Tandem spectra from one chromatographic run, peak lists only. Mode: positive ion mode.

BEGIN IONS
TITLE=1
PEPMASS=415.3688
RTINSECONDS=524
205.1258 6
191.1103 19
177.0938 5
176.0873 3
152.0830 15
151.0797 100
123.0869 7
111.1215 3
END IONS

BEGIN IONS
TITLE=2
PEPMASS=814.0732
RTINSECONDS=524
810.5483 42
797.4858 37
739.4462 28
623.3643 34
565.3159 34
447.2947 34
233.1775 65
186.1278 33
175.1381 100
157.1279 53
157.1086 34
117.0952 98
115.0796 46
99.0854 44
END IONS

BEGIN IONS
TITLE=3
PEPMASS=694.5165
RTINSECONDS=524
692.9729 67
692.4670 100
505.3101 14
447.2931 12
389.2523 17
233.1779 18
175.1371 38
157.1272 17
157.1074 14
117.0953 36
117.0591 16
115.0800 14
108.0898 11
99.0840 11
END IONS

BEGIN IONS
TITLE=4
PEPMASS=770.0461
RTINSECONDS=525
767.4776 26
389.2538 24
291.2200 24
233.1788 42
186.1288 27
175.1373 76
157.1265 33
157.1077 20
117.0954 100
115.0800 32
108.0905 23
103.0453 20
99.0851 33
87.0493 24
END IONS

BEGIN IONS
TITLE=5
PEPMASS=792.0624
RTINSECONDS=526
753.4616 24
695.4230 23
637.3806 21
447.2944 22
389.2549 24
233.1776 39
186.1282 37
175.1371 86
157.1262 34
117.0958 100
115.0801 38
108.0911 23
99.0857 33
87.0495 35
END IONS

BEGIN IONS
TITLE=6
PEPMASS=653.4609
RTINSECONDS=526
621.4241 29
595.3958 29
447.2949 30
389.2546 35
233.1777 26
177.1180 26
175.1368 88
157.1251 38
133.0900 52
117.0956 100
115.0803 30
99.0860 44
89.0656 37
87.0499 33
END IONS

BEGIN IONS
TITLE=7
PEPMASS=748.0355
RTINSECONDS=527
745.5157 32
745.1833 65
744.8459 48
723.4510 20
447.2914 24
389.2531 25
233.1784 34
186.1282 28
175.1373 49
157.1256 37
117.0956 100
115.0804 23
99.0856 25
87.0497 22
END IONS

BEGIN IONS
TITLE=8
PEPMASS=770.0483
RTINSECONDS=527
767.4813 42
709.4358 42
651.3956 35
621.4209 25
447.2987 41
389.2526 43
233.1765 54
205.1122 32
186.1280 30
175.1368 87
157.1253 62
117.0962 100
115.0791 27
99.0848 40
END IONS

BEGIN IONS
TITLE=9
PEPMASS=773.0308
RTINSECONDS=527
767.4760 36
709.4351 36
651.3980 36
593.3563 42
535.3104 40
505.3345 33
447.2952 58
389.2516 50
233.1787 45
175.1378 63
157.1229 30
157.1111 35
117.0956 100
99.0852 33
END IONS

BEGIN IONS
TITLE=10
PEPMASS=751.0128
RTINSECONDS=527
747.4858 55
723.4513 61
665.4088 50
549.3233 55
505.3343 46
491.2824 54
447.2956 61
389.2524 58
233.1762 54
186.1273 58
175.1376 77
157.1266 44
117.0958 100
103.0441 44
END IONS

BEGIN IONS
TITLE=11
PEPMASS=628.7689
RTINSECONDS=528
626.4132 46
626.0803 68
625.7431 100
625.4123 78
625.3412 40
563.3783 26
451.2195 27
447.2953 57
389.2525 42
175.1371 62
157.1250 41
133.0903 38
117.0954 99
103.0442 30
END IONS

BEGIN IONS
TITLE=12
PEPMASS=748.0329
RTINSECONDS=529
745.8486 30
745.5152 59
745.1815 79
744.8467 67
665.4088 32
491.2832 33
433.2407 35
389.2534 43
233.1775 45
175.1374 100
157.1264 36
117.0953 98
103.0441 37
99.0854 29
END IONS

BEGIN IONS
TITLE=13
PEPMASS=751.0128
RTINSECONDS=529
748.1548 44
747.8177 75
723.4505 60
607.3690 54
549.3276 48
505.3358 54
447.2936 69
389.2541 55
233.1774 57
186.1283 70
175.1378 88
117.0958 100
103.0436 54
99.0854 45
END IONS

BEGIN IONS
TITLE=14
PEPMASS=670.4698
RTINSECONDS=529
621.4164 67
563.3761 70
505.3381 86
447.2955 76
389.2544 71
331.2130 39
313.2031 41
233.1786 35
186.1275 32
175.1377 86
157.1089 37
133.0908 30
117.0966 100
115.0792 28
END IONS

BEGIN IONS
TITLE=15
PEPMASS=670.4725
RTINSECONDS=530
621.4177 43
563.3749 51
505.3368 79
448.2951 20
447.2934 79
389.2515 57
331.2126 31
313.2012 28
233.1778 28
175.1367 61
157.1262 25
157.1070 34
117.0959 100
99.0854 27
END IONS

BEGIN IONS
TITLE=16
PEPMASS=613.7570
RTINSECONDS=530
611.7389 28
611.4028 55
611.0702 94
610.7325 100
581.3129 31
563.3828 29
505.3397 31
447.2924 52
407.1929 36
389.2495 42
175.1379 47
157.1259 31
117.0955 52
99.0839 26
END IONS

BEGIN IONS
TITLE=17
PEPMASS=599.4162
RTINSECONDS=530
596.3917 69
596.0591 48
595.3334 40
537.2856 43
505.3359 63
447.2921 61
421.2093 40
389.2510 66
363.1638 40
331.2128 45
313.2007 43
175.1367 75
133.0893 66
117.0956 100
END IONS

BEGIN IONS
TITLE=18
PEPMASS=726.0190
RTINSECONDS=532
679.4257 22
505.3016 20
447.2941 34
447.2577 28
389.2518 33
233.1776 38
186.1286 22
175.1373 74
157.1269 43
117.0957 100
117.0601 22
115.0806 24
99.0862 41
87.0494 28
END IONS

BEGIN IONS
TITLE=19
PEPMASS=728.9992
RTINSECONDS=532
679.4258 40
563.3426 38
505.3336 36
505.2980 33
447.2941 51
447.2599 46
389.2535 37
233.1781 31
186.1259 32
175.1367 75
157.1250 45
117.0960 100
115.0799 33
99.0845 36
END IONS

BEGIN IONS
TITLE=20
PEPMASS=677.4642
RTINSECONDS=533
675.7511 28
674.7773 41
674.4495 55
674.1077 37
641.9439 32
641.4382 31
389.2511 25
175.1372 100
157.1268 46
133.0901 76
117.0957 96
115.0793 36
99.0857 25
87.0491 30
END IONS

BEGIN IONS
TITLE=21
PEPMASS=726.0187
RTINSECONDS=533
679.4293 22
505.3325 23
505.3015 27
447.2930 34
389.2525 23
389.2150 22
233.1785 35
175.1368 74
157.1274 27
157.1082 21
117.0961 100
117.0593 26
115.0808 34
108.0904 31
END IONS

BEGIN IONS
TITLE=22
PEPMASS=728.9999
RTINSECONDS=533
679.4319 45
621.3820 43
563.3444 42
505.3276 45
447.2937 57
447.2641 45
389.2515 79
233.1779 44
186.1285 36
175.1367 85
157.1259 44
117.0958 100
117.0593 58
99.0848 47
END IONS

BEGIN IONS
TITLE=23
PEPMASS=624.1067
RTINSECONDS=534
622.0298 100
621.4107 10
611.3614 10
540.0101 11
505.3329 11
447.2938 14
437.2383 9
389.2517 11
331.2112 9
233.1772 8
175.1373 9
157.1281 8
133.0906 8
117.0950 21
END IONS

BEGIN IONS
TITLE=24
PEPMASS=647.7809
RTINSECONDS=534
645.0776 23
644.7444 36
449.2729 24
447.2934 33
389.2561 27
233.1793 48
175.1358 65
157.1273 31
133.0906 42
117.0962 100
115.0794 38
103.0444 60
99.0857 35
87.0488 44
END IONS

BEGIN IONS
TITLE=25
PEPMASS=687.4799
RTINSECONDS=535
629.7577 30
629.4312 24
505.3333 27
447.2906 30
233.1788 31
177.1156 39
175.1369 71
157.1271 26
133.0910 62
117.0951 100
115.0807 29
99.0868 26
89.0644 31
87.0495 29
END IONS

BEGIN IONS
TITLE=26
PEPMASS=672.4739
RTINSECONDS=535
670.9583 72
670.4565 100
669.9540 17
669.4481 30
615.0828 9
447.2921 9
233.1762 14
177.1175 9
175.1366 23
157.1255 11
133.0906 15
117.0962 36
115.0790 12
87.0489 9
END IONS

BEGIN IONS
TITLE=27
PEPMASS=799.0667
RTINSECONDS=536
796.5198 26
796.1844 29
767.4796 29
709.4429 31
593.3552 28
505.3366 34
447.2958 38
233.1783 57
186.1292 34
175.1368 81
157.1253 33
117.0959 100
115.0808 32
99.0857 57
END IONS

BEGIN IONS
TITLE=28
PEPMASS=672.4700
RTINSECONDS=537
670.9596 68
670.4567 100
669.9558 26
669.4481 37
614.7526 14
233.1786 13
177.1167 18
175.1369 32
157.1262 16
133.0905 24
117.0960 39
99.0860 16
89.0645 17
87.0501 13
END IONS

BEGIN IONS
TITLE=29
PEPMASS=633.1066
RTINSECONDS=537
630.0847 28
563.3793 28
447.2945 31
389.2525 60
313.2019 31
233.1784 47
175.1371 73
157.1286 30
133.0909 31
117.0957 100
108.0923 26
103.0438 33
99.0851 25
87.0483 40
END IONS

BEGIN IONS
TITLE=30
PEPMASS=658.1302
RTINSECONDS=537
505.3361 32
447.2901 38
389.2518 32
377.2173 23
313.2045 23
233.1783 33
177.1169 29
175.1374 68
157.1259 30
133.0914 53
117.0953 100
115.0788 33
99.0855 30
87.0500 28
END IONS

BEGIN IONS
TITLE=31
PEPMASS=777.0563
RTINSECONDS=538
723.4520 26
665.4076 22
607.3652 22
505.3356 25
447.2951 30
389.2543 24
233.1782 37
186.1282 24
175.1362 77
157.1255 38
117.0957 100
115.0806 37
108.0909 27
99.0856 27
END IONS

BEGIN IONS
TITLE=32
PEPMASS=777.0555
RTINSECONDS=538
607.3643 23
549.3259 23
505.3377 22
447.2924 30
433.2422 23
389.2525 31
233.1782 32
175.1366 69
157.1269 39
157.1084 23
117.0962 100
115.0804 31
103.0446 25
99.0856 31
END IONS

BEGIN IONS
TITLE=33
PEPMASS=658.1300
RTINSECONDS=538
621.4193 23
563.3812 28
505.3350 37
447.2968 45
389.2503 31
233.1769 46
177.1166 32
175.1371 70
157.1281 25
133.0906 46
117.0958 100
115.0798 37
99.0855 35
87.0494 36
END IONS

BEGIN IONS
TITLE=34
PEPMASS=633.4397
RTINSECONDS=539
630.7496 31
630.4166 64
630.0789 40
563.3715 25
505.3296 29
447.2947 46
407.1902 21
389.2527 24
313.2034 26
233.1762 29
175.1371 62
157.1265 21
117.0963 100
115.0796 29
END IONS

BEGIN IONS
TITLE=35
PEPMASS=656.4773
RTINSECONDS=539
653.4127 29
505.3406 28
447.2939 37
389.2529 36
233.1787 36
177.1163 57
175.1373 77
157.1266 44
133.0897 71
117.0958 100
115.0801 34
99.0844 38
89.0654 27
87.0488 31
END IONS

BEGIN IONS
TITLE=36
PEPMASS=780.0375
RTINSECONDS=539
723.4567 47
665.4102 33
607.3651 41
563.3802 33
505.3373 42
447.2955 65
389.2559 58
233.1786 34
186.1287 41
175.1363 100
157.1255 40
157.1093 36
117.0956 82
99.0857 47
END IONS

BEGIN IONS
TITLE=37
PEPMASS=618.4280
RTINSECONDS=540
616.0776 30
615.7433 45
615.4006 55
615.0604 30
563.3712 31
505.3367 38
447.2954 63
421.2057 32
389.2532 50
363.1662 30
175.1376 72
117.0955 100
99.0862 37
87.0499 29
END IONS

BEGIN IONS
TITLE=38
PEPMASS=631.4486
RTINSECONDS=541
629.3975 37
563.3726 44
505.3361 60
447.2933 61
389.2527 63
331.2128 34
233.1783 53
175.1361 74
157.1274 41
133.0907 45
117.0953 100
115.0798 29
99.0870 41
87.0493 40
END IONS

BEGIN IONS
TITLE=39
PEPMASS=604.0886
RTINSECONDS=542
601.0677 54
563.3775 65
505.3347 51
461.2733 35
447.2936 100
389.2521 74
377.1798 38
331.2118 39
233.1776 44
175.1375 85
157.1279 38
117.0955 100
115.0797 36
87.0495 39
END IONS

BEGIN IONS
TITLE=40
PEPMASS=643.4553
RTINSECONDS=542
621.4243 30
611.3620 29
563.3760 41
553.3181 29
505.3346 41
447.2914 56
437.2397 28
389.2545 41
175.1375 87
157.1262 29
133.0905 45
117.0958 100
99.0859 29
87.0503 28
END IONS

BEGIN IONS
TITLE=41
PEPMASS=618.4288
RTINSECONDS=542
616.4050 29
616.0779 55
615.7433 99
615.4054 100
563.3839 23
505.3361 22
447.2935 33
389.2546 33
313.2030 24
233.1789 17
175.1390 33
133.0903 26
117.0949 43
87.0496 19
END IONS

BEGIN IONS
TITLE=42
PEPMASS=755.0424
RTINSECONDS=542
752.8250 31
752.4918 57
752.1552 38
737.4717 34
621.3831 32
505.3375 31
447.2952 46
389.2538 46
233.1780 58
186.1276 43
175.1368 86
157.1264 49
117.0955 100
115.0789 32
END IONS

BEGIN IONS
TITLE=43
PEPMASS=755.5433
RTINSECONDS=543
679.4277 36
621.3859 32
505.3333 29
447.2954 40
389.2516 32
389.2217 30
233.1764 41
175.1372 68
157.1259 39
117.0956 100
117.0598 30
115.0800 29
99.0854 32
87.0496 31
END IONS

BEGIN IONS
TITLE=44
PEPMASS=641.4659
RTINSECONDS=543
639.7476 42
639.4136 80
638.7162 35
638.3807 31
505.3334 52
447.2949 60
389.2525 40
313.2019 29
233.1768 37
175.1362 54
157.1266 39
133.0908 44
117.0950 100
115.0794 33
END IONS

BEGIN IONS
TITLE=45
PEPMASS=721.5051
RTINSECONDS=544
718.4752 21
565.3549 23
549.3570 20
233.1777 28
177.1161 51
175.1364 100
157.1272 30
144.0813 35
133.0905 83
117.0960 94
115.0793 55
99.0855 51
89.0650 38
87.0489 27
END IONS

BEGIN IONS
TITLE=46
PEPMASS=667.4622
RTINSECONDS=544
665.4233 31
447.2928 36
389.2509 27
233.1766 46
177.1139 35
175.1365 54
157.1277 48
133.0896 42
117.0954 100
115.0805 37
103.0438 55
99.0860 27
89.0655 33
87.0497 31
END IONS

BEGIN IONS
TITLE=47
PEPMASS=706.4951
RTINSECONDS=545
649.1058 21
648.7685 22
505.3310 22
447.2950 31
233.1788 44
184.0765 67
177.1157 34
175.1373 90
157.1264 44
133.0903 63
117.0957 100
115.0813 40
99.0850 37
89.0656 25
END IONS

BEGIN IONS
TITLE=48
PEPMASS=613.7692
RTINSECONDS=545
563.3775 32
505.3338 64
447.2901 81
389.2504 62
359.0327 37
356.0756 41
355.0725 100
313.2010 40
285.0138 63
223.0672 52
177.1159 36
175.1365 71
133.0919 46
117.0959 69
END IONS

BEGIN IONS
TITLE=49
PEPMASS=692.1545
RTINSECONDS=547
563.3774 34
505.3374 41
447.2940 42
389.2508 35
233.1790 36
177.1174 37
175.1380 78
157.1272 32
133.0905 66
117.0958 100
115.0794 54
103.0432 24
99.0857 55
87.0493 40
END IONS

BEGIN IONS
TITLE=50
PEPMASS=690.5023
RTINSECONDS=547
688.7795 31
688.4417 31
621.4186 30
447.2914 34
389.2537 29
233.1779 38
177.1166 39
175.1375 95
157.1273 34
133.0910 56
117.0956 100
115.0800 55
99.0858 46
87.0500 31
END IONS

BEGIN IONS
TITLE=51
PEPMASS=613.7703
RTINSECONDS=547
610.3968 45
563.3744 49
523.3088 33
505.3334 50
448.2989 30
447.2912 94
407.2272 34
389.2494 58
355.0726 49
349.1863 32
175.1377 81
133.0889 39
117.0951 100
87.0493 37
END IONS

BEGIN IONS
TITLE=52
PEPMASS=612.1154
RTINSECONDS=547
610.3992 73
610.0623 90
563.3727 62
505.3346 72
447.2931 84
389.2510 77
355.0727 58
331.2113 46
233.1781 49
175.1374 52
133.0908 49
117.0959 100
115.0799 52
87.0498 55
END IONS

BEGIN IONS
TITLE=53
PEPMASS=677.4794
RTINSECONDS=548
551.3405 21
447.2924 33
389.2576 26
233.1784 40
177.1183 32
175.1375 91
157.1279 41
133.0907 81
117.0952 100
115.0805 23
103.0437 27
99.0851 38
89.0654 42
87.0505 43
END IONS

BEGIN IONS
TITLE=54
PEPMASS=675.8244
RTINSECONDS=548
673.7719 29
505.3396 25
447.2921 24
389.2564 22
233.1776 33
177.1169 29
175.1360 87
157.1269 51
133.0899 84
117.0957 100
115.0807 44
99.0860 42
89.0658 41
87.0505 30
END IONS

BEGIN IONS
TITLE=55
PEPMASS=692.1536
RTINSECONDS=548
593.3833 25
505.3368 43
447.2930 44
389.2559 34
233.1782 30
177.1181 25
175.1371 65
157.1268 38
133.0903 71
117.0952 100
115.0808 58
99.0866 37
89.0651 37
87.0490 25
END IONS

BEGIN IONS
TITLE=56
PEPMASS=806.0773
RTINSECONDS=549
723.4552 34
665.4130 35
607.3717 28
505.3369 37
447.2957 36
433.2402 32
389.2547 40
233.1795 57
186.1275 30
175.1369 91
157.1263 67
117.0957 100
115.0799 36
99.0849 41
END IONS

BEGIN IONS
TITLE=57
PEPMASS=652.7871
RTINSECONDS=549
650.4271 36
650.0993 57
649.7666 100
649.4301 81
563.3696 30
505.3397 39
447.2965 54
389.2509 47
175.1366 84
133.0905 34
117.0960 82
103.0448 31
99.0852 29
87.0498 42
END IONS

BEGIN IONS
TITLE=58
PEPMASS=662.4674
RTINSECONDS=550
659.4337 27
505.3317 19
447.2941 38
419.2625 21
233.1789 40
177.1175 41
175.1370 51
157.1265 32
133.0905 54
117.0960 100
115.0804 40
99.0861 30
89.0638 24
87.0496 22
END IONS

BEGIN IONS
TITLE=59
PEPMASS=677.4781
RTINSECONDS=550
621.4210 20
447.2968 36
433.2773 24
389.2543 22
233.1798 41
177.1160 36
175.1375 69
157.1263 32
133.0912 46
117.0964 100
115.0804 21
99.0860 27
89.0657 22
87.0491 23
END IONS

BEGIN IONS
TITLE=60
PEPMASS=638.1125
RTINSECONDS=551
635.7545 43
635.4261 58
635.0862 90
634.7498 70
505.3357 59
447.2967 77
389.2541 82
233.1789 55
175.1372 76
157.1275 47
117.0958 100
115.0796 50
99.0848 54
87.0495 76
END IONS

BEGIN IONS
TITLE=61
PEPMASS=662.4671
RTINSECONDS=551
659.7013 34
505.3371 35
447.2948 47
389.2529 31
233.1777 35
177.1154 33
175.1371 72
157.1261 38
133.0901 44
117.0955 100
115.0810 40
99.0858 32
89.0655 42
87.0493 38
END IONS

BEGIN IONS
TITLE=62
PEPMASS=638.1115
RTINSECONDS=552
635.7566 23
635.4236 65
635.0876 100
634.7546 71
563.3764 27
505.3352 30
447.2954 32
389.2546 24
175.1365 41
157.1263 21
133.0909 31
117.0953 65
99.0872 20
87.0494 43
END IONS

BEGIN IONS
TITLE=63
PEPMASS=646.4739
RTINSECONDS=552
643.4006 29
637.4127 27
505.3371 34
447.2931 28
233.1781 27
177.1170 42
175.1365 100
157.1258 34
133.0911 56
117.0961 99
115.0804 45
99.0855 41
89.0672 30
87.0509 38
END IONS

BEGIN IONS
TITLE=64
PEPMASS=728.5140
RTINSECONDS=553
679.4626 55
621.4174 64
563.3757 86
505.3358 91
447.2940 92
389.2528 94
331.2101 37
313.2018 33
233.1785 41
186.1283 43
175.1371 72
157.1253 31
157.1073 31
117.0956 100
END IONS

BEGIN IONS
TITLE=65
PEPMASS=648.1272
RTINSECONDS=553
621.4185 22
607.4031 21
563.3785 26
505.3350 33
447.2932 32
389.2495 28
233.1800 25
175.1368 72
157.1272 31
133.0894 39
117.0956 100
115.0796 39
99.0855 29
87.0497 25
END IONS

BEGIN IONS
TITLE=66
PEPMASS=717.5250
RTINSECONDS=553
621.4212 30
563.3746 39
505.3347 49
447.2958 48
389.2548 42
233.1786 54
175.1363 85
157.1270 50
133.0905 28
117.0957 100
115.0804 50
108.0907 27
99.0850 36
87.0499 26
END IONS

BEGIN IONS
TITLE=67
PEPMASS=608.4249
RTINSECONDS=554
605.7292 45
605.4064 65
563.3762 48
505.3373 50
447.2966 86
389.2567 44
331.2130 42
313.2064 46
233.1780 58
175.1364 50
117.0952 100
103.0443 38
99.0858 40
87.0504 69
END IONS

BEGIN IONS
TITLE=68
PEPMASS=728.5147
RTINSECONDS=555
679.4619 47
621.4203 57
563.3787 63
505.3356 82
447.2942 100
389.2517 73
331.2095 32
233.1776 42
186.1284 32
175.1371 65
157.1268 39
157.1075 34
117.0953 97
99.0854 36
END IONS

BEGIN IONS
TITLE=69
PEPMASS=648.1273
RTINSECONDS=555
625.3792 52
621.4192 49
563.3795 76
505.3362 53
447.2941 78
389.2531 62
331.2094 40
233.1771 49
175.1377 61
157.1270 40
133.0886 49
117.0957 100
99.0862 52
89.0651 56
END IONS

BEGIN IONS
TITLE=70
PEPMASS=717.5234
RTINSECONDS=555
713.8038 26
621.4167 29
563.3766 36
505.3373 30
447.2930 50
389.2539 33
233.1786 43
175.1374 81
157.1275 38
133.0899 28
117.0960 100
115.0803 38
108.0910 37
99.0857 36
END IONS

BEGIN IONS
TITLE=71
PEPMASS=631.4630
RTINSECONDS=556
628.7145 36
628.3775 40
621.4166 35
563.3696 33
505.3345 46
447.2912 61
389.2527 43
349.1880 41
175.1368 77
157.1260 39
133.0906 61
117.0958 100
115.0798 44
99.0851 37
END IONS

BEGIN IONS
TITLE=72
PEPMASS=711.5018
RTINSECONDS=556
708.4634 33
708.1278 25
447.2960 27
233.1791 34
177.1165 34
175.1369 80
157.1269 49
144.0803 29
133.0902 78
117.0962 100
115.0797 44
99.0858 46
89.0657 35
87.0495 49
END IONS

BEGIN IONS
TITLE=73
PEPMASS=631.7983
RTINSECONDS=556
630.0766 56
629.7474 83
629.4109 56
628.7184 47
621.4174 56
563.3726 50
505.3365 97
447.2943 92
389.2527 100
233.1769 59
175.1376 92
157.1278 44
117.0950 92
99.0861 45
END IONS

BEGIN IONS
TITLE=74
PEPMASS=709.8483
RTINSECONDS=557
708.1317 51
707.7903 59
707.4659 65
233.1782 38
177.1158 28
175.1366 62
157.1254 26
133.0899 54
117.0957 100
115.0783 19
108.0912 20
99.0848 33
89.0646 33
87.0500 26
END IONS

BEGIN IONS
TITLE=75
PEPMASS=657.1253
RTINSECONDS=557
655.4164 28
654.4271 35
654.0852 36
505.3410 29
447.2942 49
233.1786 46
177.1168 30
175.1378 77
157.1264 42
133.0916 55
117.0958 100
115.0800 42
99.0846 38
87.0496 36
END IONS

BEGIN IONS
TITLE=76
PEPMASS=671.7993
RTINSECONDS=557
669.9350 69
669.7555 11
669.4323 100
669.1097 14
505.3364 10
447.2943 12
233.1789 16
175.1377 31
157.1270 10
133.0905 18
117.0961 28
115.0792 10
99.0851 10
87.0491 11
END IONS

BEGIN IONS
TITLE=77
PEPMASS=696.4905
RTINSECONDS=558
693.4504 31
447.2881 24
389.2476 22
233.1781 34
177.1153 30
175.1374 67
157.1269 37
144.0818 24
133.0910 65
117.0956 100
115.0797 26
99.0861 43
89.0649 41
87.0495 34
END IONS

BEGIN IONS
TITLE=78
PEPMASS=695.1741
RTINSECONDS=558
693.4475 34
693.1148 23
692.0851 24
505.3196 20
233.1783 35
177.1163 33
175.1376 74
157.1261 32
133.0903 51
117.0961 100
115.0804 28
99.0852 34
89.0656 29
87.0481 24
END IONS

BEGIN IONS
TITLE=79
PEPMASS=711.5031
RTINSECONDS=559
708.4617 28
708.1305 44
447.2915 26
233.1767 38
177.1168 33
175.1361 68
157.1270 27
144.0822 20
133.0899 57
117.0951 100
115.0796 34
99.0854 53
89.0645 28
87.0499 31
END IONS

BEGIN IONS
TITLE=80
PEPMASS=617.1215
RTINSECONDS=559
615.0692 66
614.7336 37
563.3779 50
505.3362 74
447.2961 66
389.2550 68
363.2018 46
331.2132 32
233.1784 46
175.1371 82
157.1274 36
133.0902 33
117.0957 100
115.0795 35
END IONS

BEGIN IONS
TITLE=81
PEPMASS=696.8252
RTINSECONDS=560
693.4548 25
505.3288 33
447.2945 32
389.2487 23
233.1781 37
177.1175 36
175.1374 83
157.1265 37
133.0904 51
117.0961 100
115.0800 48
99.0863 40
89.0653 28
87.0491 23
END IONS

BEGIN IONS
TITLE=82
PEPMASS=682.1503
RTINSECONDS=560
679.4568 34
679.1169 24
463.2903 24
447.2893 31
233.1789 39
177.1160 37
175.1361 58
157.1259 40
133.0903 58
117.0962 100
115.0802 54
99.0863 40
89.0650 30
87.0500 32
END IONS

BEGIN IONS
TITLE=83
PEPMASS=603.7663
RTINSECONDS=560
563.3792 46
551.3397 31
505.3367 51
447.2935 100
435.2592 30
432.2757 28
389.2541 65
313.2001 34
233.1786 31
175.1367 48
157.1259 29
133.0911 40
117.0961 92
99.0863 31
END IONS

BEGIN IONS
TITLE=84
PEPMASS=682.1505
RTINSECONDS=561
679.4548 37
563.3734 34
505.3325 34
447.2917 37
389.2516 30
233.1774 34
175.1372 71
157.1270 62
133.0900 46
117.0957 100
115.0807 33
99.0850 58
89.0650 40
87.0496 42
END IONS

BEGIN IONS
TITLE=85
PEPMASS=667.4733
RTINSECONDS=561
664.4429 32
505.3372 28
449.2767 26
391.2291 25
233.1789 39
177.1179 34
175.1370 62
157.1277 34
133.0900 51
117.0954 100
115.0800 37
99.0854 43
89.0651 35
87.0502 45
END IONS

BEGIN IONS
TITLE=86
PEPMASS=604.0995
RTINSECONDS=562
563.3802 38
551.3407 28
505.3370 52
493.2982 32
447.2927 100
435.2570 28
389.2526 62
313.2007 33
233.1809 48
175.1367 34
133.0899 25
117.0953 80
115.0817 25
99.0851 32
END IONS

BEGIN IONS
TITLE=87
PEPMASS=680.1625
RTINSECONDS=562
678.4423 50
678.1036 32
677.4204 29
505.3331 32
447.2935 36
389.2509 33
233.1786 31
177.1171 35
175.1374 82
157.1263 32
133.0900 43
117.0953 100
115.0797 52
99.0850 57
END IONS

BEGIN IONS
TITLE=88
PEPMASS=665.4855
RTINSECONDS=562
563.3733 26
477.3055 25
447.2931 37
233.1785 47
177.1162 31
175.1372 83
157.1257 54
133.0901 86
117.0955 100
115.0796 37
108.0908 25
99.0849 33
89.0650 34
87.0502 45
END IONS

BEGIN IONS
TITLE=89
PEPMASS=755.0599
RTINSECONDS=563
737.5027 29
679.4593 39
621.4187 46
563.3794 55
505.3363 57
447.2933 70
389.2529 55
233.1779 49
186.1283 28
175.1370 79
157.1264 40
117.0955 100
115.0797 32
108.0910 27
END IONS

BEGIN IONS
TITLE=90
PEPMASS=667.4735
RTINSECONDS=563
563.3795 31
505.3300 26
447.2947 44
389.2531 40
233.1787 39
177.1155 28
175.1369 72
157.1262 41
133.0905 60
117.0963 100
115.0809 36
99.0855 30
89.0644 31
87.0489 50
END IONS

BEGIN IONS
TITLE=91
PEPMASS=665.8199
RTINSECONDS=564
664.0998 25
663.7668 32
621.4170 27
505.3343 31
447.2950 37
389.2500 44
233.1765 31
175.1363 59
157.1257 40
133.0904 45
117.0956 100
115.0803 38
99.0858 38
87.0490 38
END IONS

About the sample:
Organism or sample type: Mus musculus
Mass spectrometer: impact
Preparation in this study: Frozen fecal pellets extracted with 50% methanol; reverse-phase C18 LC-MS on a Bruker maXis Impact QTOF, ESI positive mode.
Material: feces
Extract: 50% methanol
Infection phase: post
Latitude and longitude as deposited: 32.84 N, 117.26 W
Treatment: Trypanosoma cruzi infection (CL+Luc)
Method: LC-MS C18 positive ESI, maXis Impact
Health: Chagas disease (infected)
Time: day 21 post-infection
Repository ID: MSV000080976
